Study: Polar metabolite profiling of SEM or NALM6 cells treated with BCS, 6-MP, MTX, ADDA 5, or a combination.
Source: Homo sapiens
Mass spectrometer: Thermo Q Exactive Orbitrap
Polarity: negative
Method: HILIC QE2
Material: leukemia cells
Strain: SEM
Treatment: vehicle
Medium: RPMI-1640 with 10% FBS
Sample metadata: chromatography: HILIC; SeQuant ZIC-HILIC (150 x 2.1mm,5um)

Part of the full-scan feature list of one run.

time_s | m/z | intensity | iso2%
272 | 275.012 | 9.1e5 | -
272 | 259.872 | 8.9e5 | -
272 | 263.992 | 8.7e5 | -
272 | 339.961 | 7.7e5 | -
274 | 148.995 | 3.0e6 | -
274 | 257.959 | 3.0e6 | -
274 | 177.980 | 2.7e6 | -
274 | 257.955 | 2.5e6 | -
274 | 164.019 | 2.2e6 | -
274 | 123.010 | 1.6e6 | -
274 | 138.970 | 1.6e6 | -
274 | 230.003 | 4.9e5 | -
275 | 277.975 | 3.4e6 | -
275 | 234.970 | 2.3e6 | -
275 | 234.985 | 2.0e6 | -
275 | 382.947 | 7.9e5 | -
275 | 263.971 | 6.3e5 | -
275 | 230.079 | 6.0e5 | -
275 | 365.974 | 4.7e5 | -
275 | 256.974 | 3.5e6 | -
275 | 214.987 | 3.2e6 | -
275 | 213.982 | 3.1e6 | -
275 | 134.008 | 3.0e6 | -
275 | 258.004 | 2.8e6 | -
275 | 235.978 | 1.9e6 | -
275 | 243.985 | 1.9e6 | -
275 | 207.983 | 1.7e6 | -
275 | 198.015 | 1.6e6 | -
275 | 200.014 | 1.6e6 | -
275 | 233.977 | 1.5e6 | -
275 | 152.984 | 1.3e6 | -
275 | 230.009 | 1.3e6 | -
275 | 176.018 | 1.1e6 | -
275 | 259.963 | 9.2e5 | -
275 | 153.947 | 9.0e5 | -
275 | 201.006 | 6.8e5 | -
275 | 262.977 | 6.4e5 | -
275 | 246.969 | 6.2e5 | -
276 | 261.216 | 3.3e6 | -
276 | 230.996 | 1.0e6 | -
276 | 286.971 | 9.8e5 | -
276 | 243.990 | 9.7e5 | -
276 | 310.977 | 8.1e5 | -
276 | 226.009 | 3.7e6 | -
276 | 232.986 | 2.8e6 | -
276 | 228.997 | 2.2e6 | -
276 | 321.984 | 1.9e6 | -
276 | 87.883 | 1.8e6 | -
276 | 246.985 | 1.6e6 | -
276 | 242.005 | 1.1e6 | -
276 | 257.936 | 9.2e5 | -
276 | 294.960 | 8.0e5 | -
278 | 450.007 | 9.7e5 | -
278 | 353.974 | 7.1e5 | -
279 | 306.970 | 2.4e6 | -
279 | 625.951 | 2.4e6 | -
279 | 274.000 | 2.2e6 | -
279 | 244.007 | 6.1e5 | -
279 | 228.951 | 3.2e6 | -
279 | 124.988 | 2.7e6 | -
279 | 394.756 | 2.3e6 | -
279 | 262.982 | 1.8e6 | -
279 | 155.977 | 1.7e6 | -
279 | 475.002 | 1.6e6 | -
279 | 138.944 | 1.5e6 | -
279 | 154.997 | 1.4e6 | -
279 | 140.991 | 1.3e6 | -
279 | 151.995 | 1.3e6 | -
279 | 175.487 | 1.2e6 | -
279 | 241.974 | 1.2e6 | -
279 | 259.966 | 1.2e6 | -
279 | 126.987 | 1.1e6 | -
279 | 92.014 | 9.2e5 | -
279 | 170.959 | 9.1e5 | -
279 | 218.990 | 8.9e5 | -
279 | 306.842 | 8.8e5 | -
279 | 275.013 | 8.7e5 | -
279 | 136.005 | 7.5e5 | -
279 | 157.012 | 7.5e5 | -
279 | 199.992 | 6.6e5 | -
279 | 109.985 | 6.6e5 | -
279 | 171.997 | 6.5e5 | -
279 | 489.018 | 5.8e5 | -
279 | 307.132 | 5.6e5 | -
279 | 177.002 | 5.1e5 | -
279 | 187.966 | 4.9e5 | -
279 | 169.934 | 4.8e5 | -
281 | 186.958 | 2.4e6 | -
281 | 185.965 | 1.4e6 | -
281 | 352.981 | 1.2e6 | -
281 | 80.965 | 1.2e6 | -
281 | 395.179 | 1.2e6 | -
281 | 84.975 | 5.8e5 | -
281 | 81.976 | 5.6e5 | -
281 | 101.025 | 3.8e5 | -
282 | 106.042 | 1.9e6 | -
284 | 185.987 | 8.1e5 | -
284 | 245.040 | 3.7e5 | -
285 | 277.944 | 3.7e6 | -
285 | 301.011 | 3.7e6 | -
